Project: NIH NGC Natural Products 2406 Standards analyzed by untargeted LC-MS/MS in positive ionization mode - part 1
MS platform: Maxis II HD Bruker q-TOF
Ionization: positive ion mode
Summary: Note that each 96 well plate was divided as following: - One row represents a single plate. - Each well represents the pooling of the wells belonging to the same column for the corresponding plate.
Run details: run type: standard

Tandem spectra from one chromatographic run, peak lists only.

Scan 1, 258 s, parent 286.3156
97.0111; 100.0 / 146.0614; 45.7 / 167.0963; 92.8 / 203.0376; 75.7 / 255.0515; 30.6 / 268.2917; 57.6 / 269.2975; 50.7.

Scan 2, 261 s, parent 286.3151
160.1391; 68.9 / 172.9474; 50.3 / 256.0726; 100.0.

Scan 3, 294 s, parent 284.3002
95.0871; 3.7 / 135.1160; 3.3 / 183.0828; 3.3 / 255.0677; 3.9 / 269.0840; 3.1 / 284.2964; 100.0.

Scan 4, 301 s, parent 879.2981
116.0526; 21.1 / 172.1156; 39.9 / 173.1170; 3.0 / 286.0368; 2.7 / 471.1044; 100.0 / 472.1079; 16.4 / 473.1022; 25.1.

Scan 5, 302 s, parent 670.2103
116.0531; 9.9 / 128.1430; 6.8 / 172.1160; 13.1 / 189.9831; 2.1 / 205.0055; 7.7 / 219.0226; 2.6 / 263.0279; 2.0 / 279.0380; 3.1 / 281.0406; 4.2 / 433.1241; 2.3 / 464.1081; 11.0 / 465.1064; 6.8 / 466.1101; 100.0 / 467.1096; 18.0 / 468.1100; 21.2.

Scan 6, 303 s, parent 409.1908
71.0859; 6.0 / 72.0825; 4.9 / 86.0988; 8.2 / 87.0284; 2.3 / 89.0427; 6.9 / 116.0519; 45.7 / 121.0678; 4.1 / 130.1596; 6.4 / 148.0233; 5.2 / 172.0213; 4.4 / 172.1156; 100.0 / 173.1218; 8.4 / 186.2239; 5.3 / 204.0862; 47.9 / 205.0940; 6.9 / 209.0898; 3.7 / 211.0031; 5.8 / 217.9441; 3.1 / 242.2811; 3.0.

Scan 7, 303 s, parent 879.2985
116.0532; 28.6 / 128.1432; 5.9 / 172.1152; 48.1 / 173.1189; 3.0 / 286.0360; 6.3 / 471.1040; 100.0 / 472.1069; 14.8 / 473.1028; 27.4.

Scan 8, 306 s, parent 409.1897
89.0421; 3.9 / 112.1154; 13.2 / 116.0530; 63.1 / 116.1123; 5.2 / 118.0686; 7.2 / 128.1469; 23.8 / 148.0238; 8.4 / 172.1159; 100.0 / 173.1071; 15.1 / 204.0868; 39.0 / 205.0927; 7.0 / 293.2736; 7.3 / 409.1870; 5.6.

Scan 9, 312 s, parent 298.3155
99.0048; 70.6 / 224.0813; 100.0 / 226.8161; 50.8 / 230.8869; 71.7 / 233.9041; 87.4.

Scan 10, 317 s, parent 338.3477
83.0817; 6.7 / 84.0792; 11.0 / 91.0551; 10.7 / 93.0712; 28.8 / 97.0651; 5.5 / 100.0777; 14.3 / 105.0480; 7.9 / 106.0805; 8.7 / 107.0895; 29.5 / 109.0655; 8.8 / 109.1006; 7.6 / 121.1023; 6.4 / 125.0982; 10.9 / 136.1214; 11.4 / 139.1139; 11.0 / 149.1304; 19.7 / 156.1736; 6.8 / 163.1550; 6.1 / 177.1647; 4.4 / 191.1846; 9.2 / 211.2045; 4.6 / 212.2362; 7.9 / 226.2141; 7.1 / 247.2377; 7.7 / 254.2497; 9.3 / 268.2617; 6.1 / 282.2789; 8.4 / 284.2918; 6.6 / 291.8964; 9.2 / 303.3096; 22.5 / 320.3231; 8.0 / 321.2872; 7.1 / 321.3184; 24.6 / 322.2856; 7.0 / 322.3389; 4.9 / 338.3431; 100.0.

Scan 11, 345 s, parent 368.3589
95.0856; 7.5 / 107.9667; 4.7 / 140.1433; 9.0 / 144.1406; 14.2 / 242.0581; 7.3 / 280.2981; 6.2 / 282.3159; 100.0 / 283.3268; 8.1 / 308.3317; 6.8 / 309.1291; 5.5 / 309.3377; 13.6 / 312.3270; 6.5 / 322.3115; 8.8 / 324.3290; 3.9 / 326.3444; 26.8 / 368.3571; 7.8.

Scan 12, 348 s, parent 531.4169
71.0854; 9.6 / 73.0283; 7.7 / 77.0061; 12.8 / 83.0802; 4.9 / 85.1013; 9.0 / 105.0002; 100.0 / 115.0234; 4.1 / 123.0100; 12.2 / 129.0343; 3.1 / 162.9977; 2.5 / 165.1630; 5.1 / 169.1930; 4.7 / 177.0193; 7.7 / 184.8871; 3.2 / 201.1682; 3.1 / 203.0509; 2.5 / 241.2177; 14.8 / 260.8195; 2.1 / 273.1941; 10.8 / 274.1968; 3.1 / 291.1555; 2.7 / 291.1888; 9.9 / 345.2117; 20.5 / 346.2144; 4.0 / 363.2267; 3.3 / 413.2139; 2.8 / 419.1516; 3.0 / 531.4169; 26.6.

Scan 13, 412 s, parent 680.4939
147.1154; 3.6 / 251.0488; 4.1 / 307.1076; 3.9 / 327.0759; 9.2 / 363.1742; 2.9 / 383.1398; 27.2 / 384.1433; 6.2 / 439.2018; 40.5 / 440.2079; 10.8 / 495.2635; 64.8 / 496.2710; 12.4 / 497.2924; 4.2 / 551.3264; 42.9 / 552.3289; 11.7 / 607.3892; 63.1 / 608.3922; 13.8 / 609.3962; 3.7 / 663.4496; 100.0 / 664.4583; 24.9 / 665.4461; 4.0.

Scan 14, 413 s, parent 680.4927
147.1162; 6.0 / 251.0495; 7.5 / 307.1086; 2.6 / 327.0783; 20.9 / 383.1390; 28.6 / 384.1454; 11.8 / 439.2038; 40.0 / 440.2086; 11.0 / 495.2675; 72.9 / 496.2718; 25.1 / 497.2767; 3.0 / 551.3306; 49.7 / 552.3333; 14.7 / 607.3921; 57.2 / 608.3972; 16.7 / 609.3937; 3.1 / 663.3636; 4.0 / 663.4547; 100.0 / 664.3568; 2.2 / 664.4570; 23.4 / 665.4622; 3.7.

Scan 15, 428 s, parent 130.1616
80.0059; 11.2 / 116.9742; 14.1 / 130.1593; 100.0.

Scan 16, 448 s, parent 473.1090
116.0530; 53.9 / 117.0539; 4.7 / 125.0965; 3.6 / 135.9902; 3.1 / 139.9204; 3.7 / 139.9946; 2.9 / 172.1161; 70.1 / 173.1190; 10.2 / 174.1129; 10.8 / 204.0876; 1.8 / 278.9812; 2.6 / 280.1146; 3.1 / 286.0401; 7.0 / 287.0375; 4.0 / 288.0306; 8.5 / 336.9983; 4.8 / 398.1531; 3.4 / 412.0912; 2.2 / 473.1037; 100.0.

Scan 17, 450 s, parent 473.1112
116.0533; 64.0 / 117.0559; 18.1 / 130.1574; 2.6 / 172.1152; 99.3 / 197.9834; 3.6 / 205.2011; 3.8 / 210.0742; 7.1 / 269.1436; 3.3 / 286.0404; 9.8 / 289.0240; 5.0 / 473.1047; 100.0.

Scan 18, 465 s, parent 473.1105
82.0653; 7.7 / 116.0526; 61.3 / 118.0518; 5.2 / 128.1444; 16.9 / 135.0034; 5.3 / 172.1157; 100.0 / 173.1122; 26.4 / 174.1143; 20.1 / 175.1177; 5.8 / 176.0176; 5.0 / 181.9707; 7.9 / 204.0586; 6.5 / 286.0197; 11.3 / 288.0359; 11.4 / 319.0095; 5.7 / 387.4165; 4.7 / 471.1129; 5.8.

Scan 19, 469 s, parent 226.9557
74.9519; 7.1 / 102.9572; 18.9 / 104.9502; 4.0 / 112.0544; 7.7 / 114.9510; 7.5 / 116.9562; 7.1 / 116.9757; 16.0 / 117.9812; 7.1 / 118.9680; 100.0 / 119.9766; 40.3 / 126.9662; 10.1 / 127.9648; 3.9 / 128.9653; 8.8 / 129.9707; 5.9 / 132.9674; 4.6 / 134.9356; 5.5 / 136.9548; 5.2 / 136.9758; 3.9 / 137.9893; 6.0 / 140.9915; 5.8 / 141.9855; 2.5 / 145.9580; 14.0 / 161.9659; 4.1 / 163.9671; 17.8.

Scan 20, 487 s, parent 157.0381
74.9364; 2.3 / 79.0224; 100.0 / 86.0049; 6.9 / 86.9925; 3.6 / 95.0092; 11.3 / 96.9985; 2.4 / 104.0147; 11.8 / 116.0057; 2.2.

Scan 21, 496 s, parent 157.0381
79.0220; 100.0 / 86.0041; 6.0 / 95.0090; 18.1 / 104.0131; 2.1 / 105.0102; 2.5 / 106.9984; 2.0.
